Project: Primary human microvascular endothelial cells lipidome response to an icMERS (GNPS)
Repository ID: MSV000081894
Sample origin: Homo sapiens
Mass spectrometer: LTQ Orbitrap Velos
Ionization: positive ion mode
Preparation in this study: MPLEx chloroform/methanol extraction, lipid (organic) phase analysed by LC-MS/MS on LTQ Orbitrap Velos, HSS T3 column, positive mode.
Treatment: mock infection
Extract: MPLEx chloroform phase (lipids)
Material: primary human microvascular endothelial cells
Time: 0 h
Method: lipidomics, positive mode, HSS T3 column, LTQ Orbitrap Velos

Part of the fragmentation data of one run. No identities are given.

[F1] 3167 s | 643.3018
(269.2948 1212)
(340.1248 578)
(341.0521 637)
(342.0774 995)
(624.9958 491)
(626.1960 10000)

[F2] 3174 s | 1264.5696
(307.3554 1427)
(308.2504 2262)
(309.2863 10000)
(310.2890 3950)
(439.4503 1096)
(721.6227 1006)
(733.9229 1434)
(782.7438 2101)
(783.7925 4409)
(1061.9973 1027)
(1201.7858 1078)
(1234.1421 1484)
(1245.5760 1364)
(1246.5956 1099)

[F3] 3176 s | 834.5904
(184.0525 10000)
(185.0543 2167)
(186.0504 769)
(227.2154 1375)
(309.2637 2310)
(649.6311 970)

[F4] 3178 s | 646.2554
(268.3237 834)
(364.3411 4251)
(548.6044 781)
(571.3010 841)
(586.5255 1188)
(589.4538 947)
(590.5518 1867)
(599.7760 953)
(610.7437 1014)
(611.6653 737)
(627.6210 4952)
(628.6248 10000)
(629.5799 2128)
(637.6005 1004)

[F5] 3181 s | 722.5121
(184.0834 6245)
(185.0757 1818)
(186.0876 540)
(359.2923 2866)
(361.3242 1526)
(362.2894 5854)
(364.3122 10000)
(581.5657 501)
(598.5240 610)
(662.4874 713)
(704.5624 2146)

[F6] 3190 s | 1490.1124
(732.5729 9365)
(746.6000 1277)
(758.6015 10000)
(772.6115 1349)
(915.6270 600)
(941.6232 643)
(1431.0067 450)

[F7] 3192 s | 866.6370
(184.1313 1102)
(681.6306 10000)
(735.7332 597)
(808.6609 3242)
(848.7463 619)
(849.5299 438)

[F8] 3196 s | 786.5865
(124.9997 682)
(184.0732 10000)
(185.0767 2205)
(186.0775 1088)

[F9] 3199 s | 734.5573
(184.0509 10000)
(185.0572 2666)
(186.0628 1011)

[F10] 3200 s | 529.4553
(323.3495 420)
(384.4036 562)
(412.4946 10000)
(473.4529 1694)
(510.7102 734)
(512.5257 2479)

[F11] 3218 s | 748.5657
(184.0969 10000)
(185.0409 2690)
(186.0727 1212)
(359.3055 1890)
(361.4105 1225)
(362.3082 1082)
(364.3057 600)
(387.3188 694)
(388.3232 5337)
(390.3104 9111)
(563.5952 1192)
(607.5860 738)
(730.6358 2018)

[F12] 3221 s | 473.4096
(132.0634 1417)
(134.9982 4138)
(136.0564 1738)
(137.0532 1417)
(201.2241 445)
(247.0841 1575)
(248.1377 2610)
(249.2062 1658)
(342.3523 1782)
(359.3093 1838)
(360.2719 6758)
(361.2413 10000)
(417.2312 2922)
(455.4439 1719)

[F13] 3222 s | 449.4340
(141.1179 1693)
(225.1603 2039)
(239.1871 1746)
(253.2351 2003)
(267.2365 2350)
(281.2406 2484)
(291.2227 2042)
(295.2478 1754)
(309.2649 3005)
(323.2691 2732)
(337.3374 1549)
(351.3250 1813)
(365.2940 2473)
(431.4128 10000)

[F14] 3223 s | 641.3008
(267.3137 5835)
(339.9896 2654)
(624.1964 10000)

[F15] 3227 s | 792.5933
(184.0769 5649)
(605.6241 551)
(606.6292 786)
(607.5882 3884)
(649.6033 739)
(650.5895 2480)
(651.5328 10000)

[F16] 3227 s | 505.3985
(123.1066 887)
(165.1851 444)
(193.2125 464)
(235.2253 437)
(447.5042 640)
(449.3170 3235)
(469.3860 955)
(477.3503 714)
(486.4822 493)
(487.5291 10000)
(488.5419 914)

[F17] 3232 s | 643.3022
(268.3322 939)
(340.0021 781)
(342.0563 1087)
(626.2032 10000)

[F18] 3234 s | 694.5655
(184.0731 10000)
(185.0766 2683)
(186.0773 1237)
(694.5596 639)

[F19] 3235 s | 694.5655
(184.0673 10000)
(185.0393 2935)
(186.0323 1116)

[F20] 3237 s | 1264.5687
(262.2840 2690)
(361.1331 2203)
(511.0080 760)
(574.6399 2098)
(690.0789 3037)
(691.5244 820)
(899.8715 4949)
(944.8489 3364)
(980.1760 2344)
(1061.0461 2123)
(1062.0017 10000)
(1144.2697 2584)
(1229.9043 1719)

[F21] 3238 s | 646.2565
(253.2702 903)
(268.1648 754)
(309.3035 798)
(343.0823 1180)
(390.1674 938)
(589.7206 1720)
(590.5314 2507)
(598.7416 1036)
(601.6177 2742)
(604.6406 1290)
(610.6277 992)
(627.6512 4118)
(628.5914 10000)
(629.4318 4815)

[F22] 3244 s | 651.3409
(277.3277 583)
(295.2824 4207)
(322.0446 6968)
(341.3970 402)
(594.7728 529)
(595.4719 3057)
(632.6551 654)
(634.2640 10000)

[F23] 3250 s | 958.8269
(283.2225 3320)
(307.3735 8062)
(308.3252 10000)
(309.3333 5610)
(311.3309 1663)
(470.3524 2023)
(483.3181 2180)
(495.4780 1493)
(609.5320 3535)
(898.8182 3005)
(915.7391 1526)
(923.8921 2637)
(940.8071 8555)
(941.9196 9424)

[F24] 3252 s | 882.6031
(184.1191 1968)
(504.6619 1438)
(540.7446 1126)
(541.6353 1543)
(600.3088 1185)
(601.5397 1532)
(697.6458 1923)
(699.6763 1056)
(822.6746 10000)
(823.6212 6528)
(846.7334 1320)
(848.7513 2883)
(864.7349 8813)
(865.6901 1339)

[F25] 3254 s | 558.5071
(149.0589 4979)
(259.2040 3889)
(268.2987 4655)
(269.3026 8664)
(375.9102 3539)
(446.2897 7363)
(456.4716 5819)
(470.4790 4163)
(484.4967 6326)
(502.3548 10000)
(512.5256 3615)
(539.5637 6231)
(540.4827 5028)
(540.5744 7525)

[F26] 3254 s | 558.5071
(268.3368 782)
(269.2552 1297)
(270.3409 883)
(441.4789 943)
(442.4887 711)
(447.5300 711)
(455.3107 1289)
(456.4947 862)
(483.5342 784)
(501.3917 755)
(502.4374 4693)
(539.6347 5400)
(540.5528 10000)
(541.5198 3887)

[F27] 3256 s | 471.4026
(135.0004 4102)
(201.1505 433)
(247.0708 2996)
(358.1327 460)
(359.2752 10000)

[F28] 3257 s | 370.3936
(138.1600 10000)
(171.0037 4329)
(189.2079 6152)
(314.3062 4368)

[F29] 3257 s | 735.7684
(184.0731 7637)
(185.0766 643)
(361.2728 524)
(368.3881 10000)
(369.3915 9521)

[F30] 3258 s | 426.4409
(179.0011 3972)
(180.9795 1938)
(194.9962 10000)
(210.9908 5652)
(228.9996 2240)
(247.0622 5189)
(261.0782 2829)
(263.0581 7816)
(265.0745 6904)
(279.0892 5565)
(295.0880 2347)
(300.3268 5347)
(396.4170 7360)
(408.4148 3712)

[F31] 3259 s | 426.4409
(179.0238 3415)
(247.1005 3327)
(259.2158 7491)
(261.0732 2923)
(279.2283 1216)
(300.3548 2629)
(329.2102 3728)
(345.2219 1376)
(353.3687 1317)
(356.4083 1232)
(384.4603 1746)
(391.2960 1727)
(408.4175 10000)
(409.4040 4637)

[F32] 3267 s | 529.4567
(189.1735 620)
(217.2273 1327)
(473.3780 614)
(483.5459 742)
(511.5478 10000)
(512.3790 681)

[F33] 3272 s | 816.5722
(184.0610 1154)
(630.8541 584)
(631.6400 10000)
(675.5886 3669)

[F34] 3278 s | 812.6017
(184.0597 10000)
(185.0183 2159)
(186.0560 475)
(627.5516 7534)

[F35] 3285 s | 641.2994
(267.2118 2862)
(309.2705 5180)
(340.0063 1313)
(529.2849 932)
(584.4209 1861)
(585.3685 10000)
(622.6398 1766)
(624.0424 7389)

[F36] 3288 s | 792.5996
(184.0939 2241)
(606.6721 664)
(607.6448 2671)
(651.6210 10000)

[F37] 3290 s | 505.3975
(123.1594 846)
(193.2396 504)
(447.4557 820)
(449.4201 2224)
(459.4345 489)
(469.5309 594)
(477.5237 415)
(487.4689 10000)
(488.4203 1209)

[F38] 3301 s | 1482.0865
(716.6255 1261)
(734.6093 6182)
(735.6329 9463)
(736.6389 5010)
(746.5804 5874)
(747.6448 10000)
(748.6442 6382)
(749.6645 1434)
(750.6991 597)
(761.7478 1361)
(762.7440 945)
(766.6718 1642)
(1423.2152 1304)
(1482.0771 670)

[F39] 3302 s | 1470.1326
(734.7277 6128)
(735.6775 10000)
(736.6200 5547)
(748.6705 834)
(749.6893 1453)
(750.6863 950)
(918.7692 554)
(919.7592 438)
(1411.1886 539)

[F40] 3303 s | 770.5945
(184.0807 10000)
(185.0406 2383)
(186.0480 917)
(629.4988 1089)
(647.5474 514)
(727.5308 5171)

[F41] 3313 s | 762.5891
(184.0333 10000)
(185.0479 2688)
(186.0709 1066)

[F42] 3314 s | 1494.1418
(734.6208 8774)
(735.5956 1001)
(748.6316 1285)
(760.6269 10000)
(761.5872 994)
(774.6350 1387)
(917.6614 539)
(943.6641 544)
(1435.0542 567)

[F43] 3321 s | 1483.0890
(627.8536 1075)
(716.6015 1605)
(718.7006 10000)
(732.8867 679)
(736.1833 759)
(740.7650 1274)
(748.6458 811)
(764.6395 845)
(766.7445 4912)
(768.7390 5249)
(780.7916 2032)
(936.8921 785)
(1117.7439 1906)
(1425.1436 579)

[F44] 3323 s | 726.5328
(361.3143 1837)
(362.3329 3362)
(363.3401 2156)
(364.3340 8037)
(365.3072 10000)
(366.2899 5083)
(585.5677 502)
(707.6476 842)
(708.6324 3601)

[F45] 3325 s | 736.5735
(184.0732 10000)
(185.0768 2467)
(186.0775 1090)

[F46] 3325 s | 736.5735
(184.0863 10000)
(185.0783 2937)
(186.0659 1193)

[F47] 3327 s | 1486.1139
(718.6581 8745)
(732.7285 428)
(744.6708 439)
(767.7978 514)
(768.6970 10000)
(781.8292 511)
(782.7111 1655)
(901.8293 647)
(951.7979 498)
(1427.1429 761)

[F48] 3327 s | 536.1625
(147.0656 1639)
(149.0448 6421)
(167.0553 879)
(221.0843 1433)
(223.0634 760)
(225.0429 1008)
(239.0948 517)
(281.0508 10000)
(299.0615 7837)
(326.9656 1976)
(341.0177 1134)
(344.9763 3010)
(359.0283 1005)
(415.0363 1198)

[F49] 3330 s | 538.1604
(147.0656 1936)
(149.0447 8300)
(151.0415 2596)
(281.0508 8997)
(282.0512 3923)
(283.0481 10000)
(299.0613 6972)
(300.0616 3240)
(301.0587 7598)
(343.0151 1985)
(346.9735 2421)
(361.0250 1679)
(416.0369 1749)
(417.0346 9417)

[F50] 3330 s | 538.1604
(281.0937 685)
(283.0778 936)
(505.1727 3557)
(521.1567 10000)

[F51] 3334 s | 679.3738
(305.3662 1897)
(322.0359 3936)
(323.3292 9824)
(623.4323 2491)
(660.8342 597)
(662.2877 10000)

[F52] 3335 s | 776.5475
(184.0731 10000)
(185.0766 839)
(186.0775 779)
(198.0887 8477)
(199.0928 2181)
(213.8210 647)
(293.3012 913)
(385.2737 4490)
(386.2760 7920)
(387.2789 6118)
(390.2747 1589)
(391.2810 1631)
(392.2851 936)
(478.3288 721)

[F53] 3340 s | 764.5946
(184.0731 10000)
(185.0766 4314)
(186.0773 4565)
(187.0810 930)

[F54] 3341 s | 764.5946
(184.0462 10000)
(185.0691 4607)
(186.0168 4529)
(187.0967 1329)
(721.4971 449)

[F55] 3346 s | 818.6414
(184.0399 7886)
(552.4590 753)
(633.6417 5215)
(677.5991 10000)
(759.5352 1167)
(760.6657 2136)

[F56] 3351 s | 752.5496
(361.2745 1487)
(362.3252 2471)
(363.3603 1584)
(364.3106 5679)
(365.2812 6904)
(366.2988 3296)
(387.3342 1874)
(388.3178 3359)
(389.3500 2976)
(390.3223 6636)
(391.3069 10000)
(392.3099 5913)
(611.5786 3506)
(734.6295 7505)

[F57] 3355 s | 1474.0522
(364.4484 3726)
(688.7353 2319)
(706.7058 3416)
(707.8779 1958)
(724.6118 6870)
(730.6766 4551)
(744.7491 1583)
(749.8759 1494)
(750.7293 10000)
(768.6597 1591)
(782.8193 2996)
(889.7958 2634)
(928.1432 1584)
(972.8766 3379)

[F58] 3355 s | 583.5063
(201.2247 688)
(203.1646 891)
(267.2639 510)
(269.2840 1774)
(277.3013 623)
(279.2988 7593)
(285.2468 1313)
(471.4320 636)
(491.5166 1777)
(509.5869 570)
(527.4110 10000)
(547.6141 483)
(565.5870 4275)
(566.4919 720)

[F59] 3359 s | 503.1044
(147.0652 2771)
(149.0446 10000)
(167.0551 1376)
(221.0839 2096)
(239.0943 780)
(264.2680 1884)
(281.0506 7578)
(299.0612 5503)
(326.9652 2527)
(341.0171 1185)
(344.9758 4094)
(359.0284 909)
(415.0352 1395)

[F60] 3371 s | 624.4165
(511.3057 488)
(512.3162 1309)
(566.5906 469)
(567.3531 1938)
(568.3616 10000)
(569.4371 413)
(589.7169 938)
(606.6238 2399)
(607.5048 3594)

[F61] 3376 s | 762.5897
(184.0731 10000)
(185.0766 2406)
(186.0774 1000)

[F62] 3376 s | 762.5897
(184.0625 10000)
(185.0677 3181)
(186.0893 1140)
(378.2953 756)

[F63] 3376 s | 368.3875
(146.9580 1101)
(207.0915 3370)
(218.9988 1718)
(228.2709 2513)
(272.2743 3800)
(281.1624 10000)
(299.0237 2210)
(350.3329 2777)

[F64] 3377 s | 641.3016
(255.2315 2827)
(256.2349 779)
(283.2627 10000)
(284.2661 2910)
(311.2938 2705)
(312.2975 1057)
(529.3415 590)

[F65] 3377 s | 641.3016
(255.2437 2520)
(256.3139 630)
(267.2380 604)
(283.2842 10000)
(284.2621 2825)
(312.3583 1186)
(585.5046 1821)
(623.3809 1299)
(624.3152 1157)

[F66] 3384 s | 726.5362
(362.3424 763)
(363.3424 491)
(364.3172 1932)
(365.3230 2212)
(366.3014 980)
(390.2885 1711)
(585.5787 10000)
(708.6301 942)

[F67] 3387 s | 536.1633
(147.0656 1337)
(149.0448 4915)
(167.0551 649)
(221.0843 1371)
(223.0635 1031)
(239.0948 492)
(281.0508 10000)
(299.0615 7578)
(326.9657 1148)
(341.0173 1537)
(344.9762 1824)
(359.0280 1250)
(415.0363 5176)

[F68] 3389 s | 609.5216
(269.2888 2031)
(279.2344 6574)
(285.1914 1969)
(287.3174 2419)
(305.2398 8086)
(355.1167 2514)
(517.5162 2938)
(552.5685 1600)
(553.3555 8519)
(573.6007 1831)
(574.5782 1639)
(590.7385 1860)
(591.5745 10000)
(592.5574 5012)

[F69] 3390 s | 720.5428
(184.0733 10000)
(185.0769 1005)
(280.2992 852)
(579.5254 1123)

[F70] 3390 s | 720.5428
(184.0503 514)
(577.6720 1005)
(578.7350 2050)
(579.5904 10000)

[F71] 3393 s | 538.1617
(147.0655 1297)
(149.0447 5031)
(151.0414 1408)
(281.0509 6726)
(282.0512 3026)
(283.0481 7992)
(299.0614 5031)
(300.0618 2599)
(301.0588 6715)
(343.0144 1510)
(415.0355 1262)
(416.0371 1424)
(417.0344 10000)
(505.1057 2144)

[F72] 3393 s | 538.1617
(281.0635 822)
(283.0318 870)
(505.1046 3369)
(521.0126 10000)

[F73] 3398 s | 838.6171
(184.0309 4441)
(185.0490 1116)
(653.5995 10000)

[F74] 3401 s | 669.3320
(277.2647 1196)
(295.2619 9316)
(339.9986 3191)
(650.4214 462)
(652.1972 10000)

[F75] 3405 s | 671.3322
(277.2146 881)
(296.3344 2362)
(297.3003 2715)
(340.1068 983)
(341.1321 565)
(342.0950 1552)
(652.6165 1031)
(653.6906 3191)
(654.4288 10000)

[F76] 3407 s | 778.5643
(387.3516 528)
(388.3213 958)
(389.3825 673)
(390.3243 1968)
(391.3070 2433)
(392.2905 1311)
(637.6201 10000)
(760.6588 881)

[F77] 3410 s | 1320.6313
(613.6508 2866)
(628.8114 1722)
(629.7419 6387)
(630.7460 2458)
(792.6675 3459)
(793.6479 3342)
(810.6440 9521)
(811.6608 6899)
(954.9395 2263)
(956.0090 1753)
(1115.6521 5303)
(1116.8790 3625)
(1117.9481 10000)
(1303.1516 2352)

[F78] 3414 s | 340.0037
(104.0795 1649)
(131.1036 907)
(153.1549 474)
(163.1853 706)
(169.0902 586)
(197.0936 906)
(219.0090 2923)
(263.0409 4276)
(275.9952 10000)
(280.3281 410)
(321.3928 839)
(322.3800 2837)
(323.3093 751)

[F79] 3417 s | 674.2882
(281.3516 504)
(297.3653 324)
(298.2868 225)
(342.1873 213)
(364.3102 1705)
(392.4174 423)
(617.6305 237)
(618.6115 229)
(628.1020 229)
(638.8184 349)
(655.8159 1996)
(656.7307 3276)
(657.5494 2247)
(674.2810 10000)

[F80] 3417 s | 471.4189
(173.0982 2165)
(201.1224 10000)
(202.1312 821)
(219.0923 947)
(243.2245 595)
(453.5001 517)

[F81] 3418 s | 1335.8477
(628.8726 1815)
(754.6005 1871)
(786.6276 5237)
(796.6328 5274)
(798.7365 1793)
(810.7214 6538)
(812.7584 5969)
(849.9708 1908)
(969.7847 3271)
(1114.9534 7108)
(1133.0892 4064)
(1173.3585 2478)
(1292.6196 2306)
(1318.1229 10000)

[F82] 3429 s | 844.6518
(184.0731 8408)
(281.2471 9951)
(309.2782 10000)
(659.5944 1912)

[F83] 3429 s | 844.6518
(281.2591 2153)
(309.3030 2379)
(658.9289 529)
(659.6964 10000)
(703.6716 1765)
(786.7802 1168)

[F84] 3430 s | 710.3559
(266.3071 7103)
(267.3022 6543)
(283.2595 5199)
(297.2168 4696)
(311.3094 2453)
(523.5508 2201)
(617.6345 1503)
(653.4553 9300)
(654.5415 10000)
(667.5833 2064)
(674.7006 1805)
(691.6517 5710)
(692.6605 9069)
(693.5983 3688)

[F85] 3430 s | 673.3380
(279.3093 601)
(295.2856 1868)
(296.2761 2578)
(297.3132 2981)
(342.0437 1254)
(342.9601 929)
(512.4270 512)
(615.8364 409)
(617.4765 416)
(637.7585 531)
(638.7527 464)
(655.0026 2123)
(655.7409 5488)
(656.3746 10000)

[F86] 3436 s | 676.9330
(184.1453 960)
(313.2715 1129)
(364.3864 3130)
(367.3412 586)
(369.4420 1528)
(393.3660 640)
(565.4313 1146)
(593.4950 1523)
(620.7494 1518)
(621.5602 10000)
(631.6793 569)
(640.8494 585)
(658.7571 8486)
(659.6863 4559)

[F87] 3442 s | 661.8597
(109.1008 447)
(493.2520 507)
(549.3123 6904)
(550.3168 1797)
(605.3744 10000)
(606.3792 3237)

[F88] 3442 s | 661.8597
(549.3521 1046)
(605.4128 10000)
(606.4729 3835)
(643.6591 1764)
(644.6865 830)

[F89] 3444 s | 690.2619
(184.1087 1589)
(227.2233 784)
(303.9546 921)
(364.3352 748)
(377.3152 659)
(549.6157 7104)
(577.4918 1028)
(578.4005 703)
(633.4199 10000)
(634.4725 7788)
(654.7899 801)
(671.6712 3770)
(672.7020 4485)
(673.5750 1488)

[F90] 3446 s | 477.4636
(95.0852 4258)
(97.1008 3955)
(109.1010 7339)
(111.1166 4238)
(123.1167 7246)
(137.1325 8833)
(141.0909 2195)
(151.1481 4248)
(165.1637 3450)
(179.1793 3086)
(183.1379 7056)
(225.1850 2343)
(459.4558 7314)
(477.4612 10000)

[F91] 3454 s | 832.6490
(184.0460 2485)
(269.2032 1868)
(309.2650 1893)
(647.5557 3914)
(649.5852 1294)
(691.5989 4668)
(734.5451 939)
(747.7383 882)
(772.6763 485)
(773.5635 10000)
(774.6497 2808)
(789.6134 3193)
(814.7658 875)
(815.7224 820)
